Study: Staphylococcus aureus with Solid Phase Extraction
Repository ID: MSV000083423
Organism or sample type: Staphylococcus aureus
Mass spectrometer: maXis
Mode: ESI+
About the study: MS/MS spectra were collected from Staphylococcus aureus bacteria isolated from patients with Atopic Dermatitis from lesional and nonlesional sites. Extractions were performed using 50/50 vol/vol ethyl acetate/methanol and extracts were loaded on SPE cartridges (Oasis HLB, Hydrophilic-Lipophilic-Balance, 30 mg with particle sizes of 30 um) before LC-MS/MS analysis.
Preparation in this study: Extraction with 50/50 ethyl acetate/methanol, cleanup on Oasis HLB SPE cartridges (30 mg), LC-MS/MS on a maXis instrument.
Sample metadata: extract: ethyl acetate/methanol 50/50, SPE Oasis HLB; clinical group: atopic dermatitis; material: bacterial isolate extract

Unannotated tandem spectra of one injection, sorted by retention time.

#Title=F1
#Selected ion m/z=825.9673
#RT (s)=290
191.0574 10%
197.1624 8%
207.1311 9%
228.9072 6%
248.9876 6%
297.9365 11%
299.9214 9%
359.2159 6%
375.9088 6%
411.1106 9%
420.8977 5%
474.2747 5%
543.9669 7%
622.2418 6%
662.6653 8%
693.9825 5%
727.7390 6%
825.9648 100%

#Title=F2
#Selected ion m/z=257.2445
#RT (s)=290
89.0630 14%
103.0779 10%
112.1023 4%
155.0258 9%
173.1380 13%
197.0838 11%
209.0505 4%
215.0275 13%
257.2429 100%

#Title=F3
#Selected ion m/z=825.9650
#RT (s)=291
191.9599 8%
195.0553 6%
228.9893 7%
239.0231 7%
245.8940 7%
272.9446 13%
355.8971 9%
357.8962 8%
358.8076 8%
377.9056 6%
417.1696 10%
431.9410 6%
447.8990 8%
483.2050 7%
583.9285 9%
643.9821 6%
822.0312 9%
825.9756 100%

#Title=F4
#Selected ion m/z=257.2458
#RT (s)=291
140.9048 100%
196.0740 60%
197.1928 89%
215.9164 29%

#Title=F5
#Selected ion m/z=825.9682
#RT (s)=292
158.9939 12%
173.0763 17%
175.9906 15%
228.9031 14%
241.9421 11%
245.8933 18%
259.9322 10%
271.9307 10%
353.0752 11%
358.8773 12%
487.1702 14%
500.1726 9%
581.9357 20%
693.9517 24%
695.9784 13%
718.8146 9%
778.8718 9%
825.9701 100%

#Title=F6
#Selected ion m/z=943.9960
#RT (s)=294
228.1755 100%
305.0869 93%
603.4143 39%
612.1971 38%
633.4064 36%
648.9858 66%
655.7524 43%
789.9018 21%
860.9583 32%
868.3555 37%
905.9854 43%
923.0281 42%
936.9128 45%

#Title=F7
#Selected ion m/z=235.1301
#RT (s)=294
170.9619 11%
175.1082 8%
184.8830 6%
211.9328 6%
229.9914 4%
235.1334 100%

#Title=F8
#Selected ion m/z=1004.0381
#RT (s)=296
185.0145 17%
229.1143 6%
277.1272 19%
331.1315 12%
341.9323 11%
349.2484 10%
399.2231 18%
477.1585 10%
558.2518 14%
722.0120 14%
905.2263 10%
930.5313 6%
943.9966 100%
944.9277 9%
945.0446 17%
967.3193 10%
981.0551 17%
1001.0631 13%

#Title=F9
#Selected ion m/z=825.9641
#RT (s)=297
83.0259 8%
172.0369 14%
185.0361 6%
245.8971 13%
246.9110 7%
257.9243 9%
265.8974 7%
284.1246 9%
330.0521 7%
337.9054 12%
359.9169 6%
469.9159 10%
543.1461 6%
545.9431 7%
673.4344 6%
693.9356 8%
778.8359 8%
825.9718 100%

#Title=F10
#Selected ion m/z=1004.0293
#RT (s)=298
83.0214 15%
173.0733 13%
283.9836 14%
294.1063 18%
369.1968 19%
383.8648 12%
555.1074 14%
565.9559 14%
726.9694 13%
878.2804 14%
904.0179 10%
922.0615 12%
923.0021 10%
943.8773 23%
943.9996 100%
944.0696 19%
944.9368 15%
944.9958 31%

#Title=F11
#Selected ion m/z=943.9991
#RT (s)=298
363.2127 6%
391.1413 3%
471.0962 4%
495.2040 6%
517.1414 4%
584.9647 5%
598.2877 8%
606.3350 4%
618.6540 6%
623.0099 7%
633.1161 4%
677.9814 4%
690.0469 6%
837.8339 4%
864.9713 3%
922.0439 3%
941.4564 4%
943.9987 100%

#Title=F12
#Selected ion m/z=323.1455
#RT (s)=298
129.0886 100%
202.1048 86%
238.1043 79%
243.1706 79%
251.1213 29%
261.1521 52%
263.0975 59%
263.1308 57%
265.2239 56%
283.1469 44%
305.1354 75%

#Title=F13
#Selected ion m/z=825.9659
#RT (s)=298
117.0092 11%
203.0977 9%
243.8874 10%
247.9365 10%
261.9046 10%
265.8985 21%
284.8968 11%
289.0789 9%
362.8959 11%
447.9032 8%
449.9265 8%
572.3369 10%
581.9347 26%
583.9281 12%
677.9935 9%
693.9479 13%
771.0942 10%
825.9678 100%

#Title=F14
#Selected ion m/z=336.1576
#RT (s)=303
124.1108 17%
136.0514 16%
213.1132 10%
217.0764 10%
242.1395 14%
271.1966 11%
299.2634 12%
315.1129 7%
336.1549 100%

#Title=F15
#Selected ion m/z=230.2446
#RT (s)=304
97.1010 5%
103.0745 12%
123.0748 7%
230.2427 100%

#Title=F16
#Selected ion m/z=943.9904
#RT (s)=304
120.0681 9%
127.0809 12%
283.0438 9%
302.1938 6%
331.9862 6%
502.9288 10%
576.6402 6%
589.9717 5%
608.7427 6%
681.2202 11%
760.8950 6%
808.6594 9%
830.9767 8%
845.3500 5%
884.6160 7%
916.0612 6%
920.0031 5%
943.9890 100%

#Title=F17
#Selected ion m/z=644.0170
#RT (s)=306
227.8963 13%
282.9074 15%
315.7890 10%
360.9662 20%
406.8861 19%
446.9849 4%
488.0409 15%
605.4625 21%
644.0132 100%

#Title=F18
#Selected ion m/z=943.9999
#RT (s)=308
173.0795 15%
233.9703 11%
285.8373 14%
295.1921 11%
345.2167 15%
603.6675 4%
682.9930 7%
701.8332 3%
764.3909 5%
780.2634 9%
887.6922 8%
893.6545 5%
905.8165 5%
943.9913 100%

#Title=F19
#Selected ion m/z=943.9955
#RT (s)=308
181.0633 8%
388.9291 4%
423.2234 6%
454.9772 4%
474.9440 9%
494.1215 5%
520.0858 6%
555.1006 5%
559.0743 4%
561.0202 5%
643.0661 5%
788.5715 3%
829.9932 4%
837.8102 3%
887.9117 8%
895.9539 4%
942.0416 4%
943.9899 100%

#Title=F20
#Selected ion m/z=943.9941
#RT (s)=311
97.9796 11%
221.0934 12%
230.1046 11%
313.1991 9%
323.2528 10%
341.2183 10%
356.9147 3%
386.9597 12%
623.3168 5%
747.0135 7%
747.7311 3%
769.9673 5%
788.0641 7%
843.4465 7%
879.8097 8%
925.6454 5%
940.5031 12%
943.9966 100%

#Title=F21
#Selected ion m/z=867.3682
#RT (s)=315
230.1617 3%
347.3615 4%
437.1956 5%
453.0249 4%
453.1164 11%
453.1663 100%
454.1692 25%
455.1745 9%
456.1605 4%

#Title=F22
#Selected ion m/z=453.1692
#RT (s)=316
169.1530 7%
171.9664 14%
293.0996 16%
315.0603 12%
364.8669 10%
413.2888 12%
453.1670 100%

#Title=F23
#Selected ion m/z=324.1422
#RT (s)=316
123.1226 22%
145.1214 24%
155.0296 20%
155.1790 20%
229.2187 22%
249.2544 13%
277.1356 41%
278.1401 10%
285.2737 16%
286.2262 18%
303.2925 21%
307.1523 17%
318.8856 22%
324.1400 100%

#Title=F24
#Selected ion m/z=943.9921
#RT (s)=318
141.0573 13%
317.1734 7%
420.0512 7%
560.7072 7%
622.0362 8%
657.9888 7%
742.9424 8%
746.4307 5%
906.9770 10%
942.4207 5%
943.9866 100%

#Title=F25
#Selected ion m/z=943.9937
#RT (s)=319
240.9136 8%
272.0405 10%
286.9951 9%
633.0106 7%
660.9045 15%
719.3694 10%
765.2762 4%
832.7562 8%
859.0412 7%
886.9692 4%
889.2651 8%
943.9917 100%

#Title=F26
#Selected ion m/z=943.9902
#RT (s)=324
113.0600 4%
197.1154 8%
304.9457 8%
316.1369 13%
445.1183 14%
477.1784 8%
514.1048 8%
547.0622 10%
551.9808 10%
590.0059 9%
592.8547 11%
618.8362 8%
690.8806 7%
733.8884 5%
738.9565 10%
905.2629 10%
942.3639 6%
943.9838 100%

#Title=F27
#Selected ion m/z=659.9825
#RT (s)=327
115.0746 100%
145.0451 77%
292.2155 97%
300.2543 67%
317.2698 95%
320.8001 41%
338.9171 71%
437.1942 36%
553.0823 81%
580.4579 48%
600.9147 56%
601.1951 34%
615.9130 53%

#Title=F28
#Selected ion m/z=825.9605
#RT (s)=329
206.0706 23%
245.8910 29%
247.8971 19%
250.9089 18%
259.9391 19%
262.8737 23%
266.8217 18%
266.8713 20%
268.8849 32%
321.9299 19%
411.9504 24%
469.9109 20%
472.9096 21%
581.9466 35%
583.9175 20%
693.9518 45%
744.8906 22%
825.9608 100%

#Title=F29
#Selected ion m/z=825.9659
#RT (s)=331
245.8904 14%
263.9013 8%
272.9321 8%
311.1279 10%
327.0005 10%
398.9653 9%
401.1800 12%
429.9062 8%
449.9142 11%
487.9255 8%
545.9390 8%
558.6135 8%
590.1493 12%
638.7337 11%
670.0510 8%
684.3477 8%
693.9346 11%
825.9626 100%

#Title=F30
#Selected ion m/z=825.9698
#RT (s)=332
243.8945 6%
245.8870 7%
261.9083 7%
263.9033 11%
272.9286 6%
294.9209 5%
317.9290 6%
358.8854 8%
422.9084 7%
469.8359 6%
469.9269 7%
560.9763 6%
582.9193 7%
582.9598 6%
693.8832 7%
787.1110 6%
822.0180 6%
825.9695 100%
